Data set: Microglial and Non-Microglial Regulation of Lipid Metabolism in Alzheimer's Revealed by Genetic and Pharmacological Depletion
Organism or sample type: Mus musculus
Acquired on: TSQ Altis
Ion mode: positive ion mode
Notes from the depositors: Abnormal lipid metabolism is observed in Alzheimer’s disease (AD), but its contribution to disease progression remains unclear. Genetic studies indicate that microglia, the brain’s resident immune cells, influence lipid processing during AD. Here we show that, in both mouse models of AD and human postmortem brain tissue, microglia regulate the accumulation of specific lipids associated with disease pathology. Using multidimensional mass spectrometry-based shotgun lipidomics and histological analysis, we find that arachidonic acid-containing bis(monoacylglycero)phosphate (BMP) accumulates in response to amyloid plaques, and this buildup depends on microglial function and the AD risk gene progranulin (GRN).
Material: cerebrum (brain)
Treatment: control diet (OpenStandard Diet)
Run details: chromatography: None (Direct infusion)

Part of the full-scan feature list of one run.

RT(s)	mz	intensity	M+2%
2	411.2	4.0e5	-
2	481.3	3.6e5	-
2	358.2	3.3e5	-
3	456.1	1.8e5	-
4	564.3	2.0e5	-
4	594.3	1.2e5	-
4	432.5	7.3e4	-
5	380.2	8.0e5	-
5	430.2	2.9e5	-
5	576.2	1.9e5	-
5	447.8	2.6e4	-
5	383.1	4.8e5	-
5	441.2	2.6e5	-
5	490.3	1.8e5	-
5	276.2	1.1e5	-
6	193.0	5.8e5	-
6	469.2	2.6e5	-
6	588.3	1.9e5	-
6	427.1	1.7e5	-
6	150.1	1.4e5	-
6	412.5	3.3e4	-
7	323.1	3.7e5	-
7	488.3	1.2e5	-
7	374.2	7.8e4	-
7	483.7	3.0e4	-
7	436.8	2.4e4	-
8	416.5	6.4e4	-
8	585.5	6.2e4	-
9	249.0	5.2e5	-
9	513.3	2.0e5	-
9	400.4	7.1e4	-
9	176.0	5.2e4	-
9	520.4	3.0e4	-
10	397.2	5.3e5	-
10	313.1	4.4e5	-
10	251.1	4.1e5	-
10	375.1	2.0e5	-
10	504.2	1.8e5	-
10	426.2	1.3e5	-
10	398.1	1.0e5	-
